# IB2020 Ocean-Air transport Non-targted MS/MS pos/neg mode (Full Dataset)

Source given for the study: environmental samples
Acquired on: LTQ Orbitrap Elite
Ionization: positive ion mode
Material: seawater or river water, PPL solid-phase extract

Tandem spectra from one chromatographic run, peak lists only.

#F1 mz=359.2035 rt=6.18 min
m/e	Relative intensity [%]
359.2025	100.0
359.1673	17.4

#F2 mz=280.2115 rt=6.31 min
m/e	Relative intensity [%]
278.0352	61.9
276.0003	29.0
264.0202	87.6
262.1800	41.2
260.0242	100.0
259.3171	24.5
258.0320	48.6
257.0381	41.8
252.1030	49.1
248.1293	30.5
236.0255	65.3
220.1334	30.9
220.0971	39.3
178.7962	26.6

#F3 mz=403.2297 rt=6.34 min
m/e	Relative intensity [%]
403.2298	100.0
256.1896	1.3

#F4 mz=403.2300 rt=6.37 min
m/e	Relative intensity [%]
403.2312	100.0
386.1970	0.5

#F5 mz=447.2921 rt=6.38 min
m/e	Relative intensity [%]
447.2950	100.0
447.2152	12.4

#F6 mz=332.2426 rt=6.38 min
m/e	Relative intensity [%]
332.2439	56.0
314.2671	2.9
314.2310	5.4
314.1758	4.1
314.1393	3.0
300.2159	4.5
300.1222	3.5
286.1447	3.0
272.1267	5.3
271.1895	68.5
245.1738	2.3
106.0857	24.3
88.0752	100.0
70.0647	3.7

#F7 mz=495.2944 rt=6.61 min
m/e	Relative intensity [%]
479.9937	57.7
435.1581	32.1
171.0757	100.0
126.0904	42.3

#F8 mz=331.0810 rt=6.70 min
m/e	Relative intensity [%]
331.0819	100.0
316.0564	25.6
313.1805	21.1
313.1445	10.7
303.1589	6.1
299.1658	6.2
299.1306	9.5
299.1006	5.7
285.1840	9.5
285.1487	7.3
271.1672	8.5
271.1300	10.1
257.1175	5.4
198.1845	22.7

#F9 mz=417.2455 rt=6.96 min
m/e	Relative intensity [%]
417.2493	100.0
346.2276	0.6
345.2234	4.3
143.1174	2.2

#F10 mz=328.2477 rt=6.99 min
m/e	Relative intensity [%]
328.2495	100.0
311.2202	10.2
310.1485	9.0
297.1828	5.7
269.1736	11.9
265.1426	10.2
176.1274	38.1
158.1170	73.3
141.0905	18.3
140.1064	18.6
123.0798	7.2
99.0435	15.2
95.0848	4.4
85.0278	10.4

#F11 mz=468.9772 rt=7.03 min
m/e	Relative intensity [%]
468.9761	100.0
342.0718	1.2
327.0482	0.5
326.9502	1.2
324.0616	0.6
300.9710	1.0
186.0153	2.0
176.0782	0.5
175.0746	5.1
174.0670	12.5
169.0126	5.7

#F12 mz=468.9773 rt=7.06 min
m/e	Relative intensity [%]
468.9761	100.0
342.0721	1.1
327.0485	0.6
326.9496	1.1
324.0620	0.6
300.9710	1.1
186.0152	1.7
176.0784	0.5
175.0746	5.0
174.0669	11.6
169.0125	5.4

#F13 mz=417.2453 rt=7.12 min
m/e	Relative intensity [%]
417.2506	100.0
417.1987	77.0

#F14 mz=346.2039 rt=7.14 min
m/e	Relative intensity [%]
346.2006	79.0
328.1927	25.4
314.1356	2.6
298.1999	43.6
280.1894	4.2
194.0837	100.0
176.0732	88.3
159.0468	9.0
158.0629	24.9
153.1268	4.2
135.1165	8.3
128.0699	17.9
110.0593	10.4
61.0103	2.8

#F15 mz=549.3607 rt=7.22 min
m/e	Relative intensity [%]
549.3619	100.0
487.3212	0.7
61.0317	0.6

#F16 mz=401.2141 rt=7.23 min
m/e	Relative intensity [%]
401.2131	100.0
99.0435	0.7

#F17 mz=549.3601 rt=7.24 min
m/e	Relative intensity [%]
549.3626	100.0
487.3200	0.6
341.1930	2.0

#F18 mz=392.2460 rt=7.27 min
m/e	Relative intensity [%]
383.9976	100.0
333.0186	34.7
331.9232	34.6
285.9597	34.8
216.1795	30.2
206.7928	32.1
111.1169	38.0
102.9072	52.3
102.0697	37.0
81.9852	34.5

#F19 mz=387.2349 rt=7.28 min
m/e	Relative intensity [%]
387.2376	100.0
369.2071	3.8
369.1686	2.6
355.1901	2.5
355.1178	13.2
341.2060	2.4
341.1751	2.3
337.1075	6.6
327.1572	2.6
327.1221	27.6
289.8909	7.5
219.0646	11.5
179.1068	2.1
137.0593	10.2

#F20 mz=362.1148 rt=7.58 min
m/e	Relative intensity [%]
138.9936	100.0

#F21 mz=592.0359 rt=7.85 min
m/e	Relative intensity [%]
592.0348	40.2
574.0242	5.5
454.0717	6.7
429.9888	5.0
411.9786	3.2
374.1450	41.5
372.1479	100.0
354.1383	6.5
336.1701	2.9
260.1215	5.3
258.1248	25.7
240.1134	3.5
204.1373	3.6
96.0804	3.7

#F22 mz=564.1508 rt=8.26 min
m/e	Relative intensity [%]
476.0978	100.0
107.0846	80.2
86.0294	96.1

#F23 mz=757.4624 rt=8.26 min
m/e	Relative intensity [%]
757.4664	100.0
743.7653	6.8
739.4364	19.2
734.3063	6.1
697.4359	60.4
679.4242	27.4
601.9392	6.2
339.7858	6.3
316.8574	8.6
299.1656	9.6
178.9636	6.1
169.0990	7.1
151.0755	6.4
55.8908	6.0

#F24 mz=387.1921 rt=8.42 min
m/e	Relative intensity [%]
331.1287	100.0

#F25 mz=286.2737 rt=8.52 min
m/e	Relative intensity [%]
286.2732	100.0
118.0857	5.4

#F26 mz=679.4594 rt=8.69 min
m/e	Relative intensity [%]
679.4583	100.0

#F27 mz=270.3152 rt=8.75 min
m/e	Relative intensity [%]
270.3145	100.0
243.1735	5.6

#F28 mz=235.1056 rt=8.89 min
m/e	Relative intensity [%]
235.1056	100.0
152.0419	1.8
151.0386	48.7
111.0532	19.3

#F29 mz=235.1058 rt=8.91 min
m/e	Relative intensity [%]
235.1054	100.0
224.0613	0.7
217.1582	0.5
203.1416	0.6
192.0564	0.8
175.1474	0.8
175.1109	0.6
161.1319	1.0
152.0417	1.5
151.0383	45.7
111.0530	17.4

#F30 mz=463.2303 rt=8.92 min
m/e	Relative intensity [%]
445.2701	81.7
420.2166	65.3
379.1889	100.0
281.0383	95.9
163.1111	61.0
159.1158	59.8
135.1156	57.2
133.1007	66.5
129.0537	74.2
121.1006	69.3
109.1004	62.4
109.0640	60.2
107.0848	65.6
95.0850	65.4

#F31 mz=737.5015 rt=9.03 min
m/e	Relative intensity [%]
737.6616	2.9
737.6133	3.0
737.4991	100.0

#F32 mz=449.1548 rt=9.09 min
m/e	Relative intensity [%]
444.1492	84.8
431.9949	36.9
426.1378	100.0
421.1322	83.9
413.2967	39.4
257.0611	61.6
243.0447	48.1
161.1306	34.5
135.1158	38.2
133.0998	63.9
121.1002	60.0
119.0848	37.1
109.1002	57.1
95.0846	56.9

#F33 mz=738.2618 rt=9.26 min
m/e	Relative intensity [%]
738.2609	3.2
610.3486	5.0
576.3867	36.0
575.3693	2.0
574.3708	100.0
520.3199	2.7
480.2933	5.9
440.2634	5.1
400.2310	6.3
320.1677	2.6
248.1481	2.8
192.1224	7.8
132.1013	9.5
104.1064	3.6

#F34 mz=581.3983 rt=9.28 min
m/e	Relative intensity [%]
581.4026	100.0
487.0745	4.1
357.1258	3.8
336.7381	3.8
270.3045	4.7
203.8540	3.7
66.9821	3.5
61.0582	3.4
52.9061	3.4
51.9601	3.5

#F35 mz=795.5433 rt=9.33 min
m/e	Relative intensity [%]
795.7227	3.1
795.6694	3.3
795.5403	100.0

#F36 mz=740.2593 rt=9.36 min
m/e	Relative intensity [%]
740.2560	2.6
612.3441	4.1
578.3917	6.9
577.3881	14.9
576.3816	47.7
575.3743	45.0
574.3710	100.0
400.2311	5.2
387.2224	3.0
360.2011	2.6
320.1692	4.0
190.1065	5.0
132.1012	5.4
59.0725	3.0

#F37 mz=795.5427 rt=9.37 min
m/e	Relative intensity [%]
795.5403	100.0
688.1054	0.8
409.2698	0.5
221.8555	0.5
184.0721	0.5
119.0284	0.8
104.1061	0.7

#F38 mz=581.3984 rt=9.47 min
m/e	Relative intensity [%]
581.4041	100.0
563.2608	5.4
515.8182	5.1
395.8540	4.8
384.1098	4.7
326.3505	7.5
282.0314	4.8
191.0323	5.0
143.9922	5.0
134.9294	5.1

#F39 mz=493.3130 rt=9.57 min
m/e	Relative intensity [%]
479.9944	57.1
475.2745	57.1
381.1263	63.3
171.1155	58.3
165.0900	56.5
161.1317	53.4
159.1155	55.2
149.0945	62.0
147.1158	57.7
145.1006	64.9
137.0953	70.1
133.1001	65.3
121.1011	100.0
95.0847	67.3

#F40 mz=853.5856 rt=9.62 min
m/e	Relative intensity [%]
853.5820	100.0
652.4208	0.6
597.6174	0.6
507.0125	0.7
404.8677	0.6
383.3802	0.6
349.7887	0.6
336.7313	0.6
329.9909	0.6
289.1291	0.6
271.8365	0.6
218.1014	0.6
184.0724	1.1
113.8492	0.6

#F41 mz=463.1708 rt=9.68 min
m/e	Relative intensity [%]
458.1645	71.8
440.1512	100.0
435.1457	99.5
427.2430	52.3
308.7954	55.0
243.1375	44.3
175.1487	50.4
159.1169	45.0
149.0963	50.4
135.1172	67.6
133.1015	51.6
109.1009	50.7
107.0853	54.4
95.0854	85.3

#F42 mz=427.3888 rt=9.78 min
m/e	Relative intensity [%]
427.3894	2.1
324.3246	100.0

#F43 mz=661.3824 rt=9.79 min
m/e	Relative intensity [%]
646.1811	100.0
623.4016	65.4
519.4344	64.4
495.8853	58.3
491.1544	56.9
477.7022	64.4
468.6667	58.6
354.6814	60.9
221.1073	75.7
167.0181	59.9
142.1398	65.9
78.0535	58.7
59.0247	60.9
53.9503	57.9

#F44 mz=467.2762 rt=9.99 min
m/e	Relative intensity [%]
462.1617	83.2
449.3101	62.6
439.1438	83.4
435.2495	93.6
421.3137	78.2
248.0860	64.1
147.1167	65.1
135.1165	57.8
133.1010	67.6
123.1161	84.8
121.1007	59.1
109.1004	100.0
95.0848	72.4
81.0693	66.6

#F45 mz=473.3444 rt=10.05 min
m/e	Relative intensity [%]
473.3427	100.0
473.2859	11.0
472.3965	0.8

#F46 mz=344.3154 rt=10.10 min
m/e	Relative intensity [%]
341.0329	100.0

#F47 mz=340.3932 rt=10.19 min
m/e	Relative intensity [%]
340.3925	100.0
309.1837	0.7

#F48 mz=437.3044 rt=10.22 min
m/e	Relative intensity [%]
437.3061	100.0
419.2950	16.4
391.2986	60.4
327.2315	11.0
273.1849	11.1
233.1528	11.1
203.1432	11.0
187.1476	16.4
185.1322	13.8
173.1317	12.3
135.1163	10.9
123.0800	57.1
121.1008	13.4
111.0798	19.8

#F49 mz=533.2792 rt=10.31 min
m/e	Relative intensity [%]
533.3804	3.1
533.2775	100.0
532.3889	18.0

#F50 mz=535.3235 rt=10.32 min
m/e	Relative intensity [%]
535.3244	100.0
534.3872	1.3
534.2812	29.5

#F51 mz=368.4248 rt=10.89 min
m/e	Relative intensity [%]
368.4236	100.0
368.1101	14.7
368.0601	2.0
367.0981	0.7

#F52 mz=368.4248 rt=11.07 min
m/e	Relative intensity [%]
368.1065	100.0
367.1007	11.1

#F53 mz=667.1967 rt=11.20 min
m/e	Relative intensity [%]
667.1959	25.1
635.1581	5.1
608.1735	4.3
607.1683	5.6
592.1447	4.5
552.1480	5.0
521.1300	2.7
520.1292	100.0
311.2919	4.2
309.2760	4.2
283.2611	6.0
243.1189	4.2
149.1322	2.6
115.0860	2.8

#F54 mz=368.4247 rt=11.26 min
m/e	Relative intensity [%]
368.4237	100.0
324.3258	0.6

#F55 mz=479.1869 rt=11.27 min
m/e	Relative intensity [%]
479.1844	23.1
474.1797	100.0
456.1685	22.7
451.1642	73.6
395.1179	17.7
339.0546	17.0
316.1686	26.3
275.1295	14.4
274.1215	43.5
261.1137	23.1
260.1061	52.7
247.0981	16.4
246.0904	43.0
232.0748	14.7

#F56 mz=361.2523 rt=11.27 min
m/e	Relative intensity [%]
361.2477	100.0
343.2962	1.8
265.1588	4.4
264.1501	4.8
263.1433	3.4
249.1276	2.6
247.1481	3.2
235.1468	1.9
225.1274	2.4
209.1318	2.2
135.1158	1.9
109.1007	1.9
97.1009	4.3
95.0853	3.3

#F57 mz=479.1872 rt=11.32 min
m/e	Relative intensity [%]
479.1833	24.1
474.1803	100.0
456.1703	23.8
451.1640	85.2
395.1172	22.6
339.0550	21.8
327.0557	21.3
316.1691	24.2
274.1214	52.4
261.1133	22.8
260.1060	64.8
247.0982	17.9
246.0904	56.6
232.0748	28.6

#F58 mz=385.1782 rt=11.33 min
m/e	Relative intensity [%]
385.1794	100.0
367.2973	1.0
353.2475	0.5
161.1318	0.6
159.1163	0.5
149.1319	0.8
147.1161	0.6
135.1163	0.7
121.1008	0.5
109.1005	0.9
95.0851	0.7

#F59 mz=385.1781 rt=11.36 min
m/e	Relative intensity [%]
385.1811	100.0
367.3345	0.7
367.2967	0.8
161.1312	0.5
123.1160	0.6

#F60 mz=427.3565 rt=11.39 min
m/e	Relative intensity [%]
427.3596	100.0
409.3445	39.9
381.3501	28.0
301.2518	30.6
165.0902	29.9
161.1313	12.8
149.1317	16.7
135.1162	17.2
123.1159	17.1
121.1004	14.4
109.1006	24.2
95.0849	17.9
83.0849	14.0
81.0692	13.4
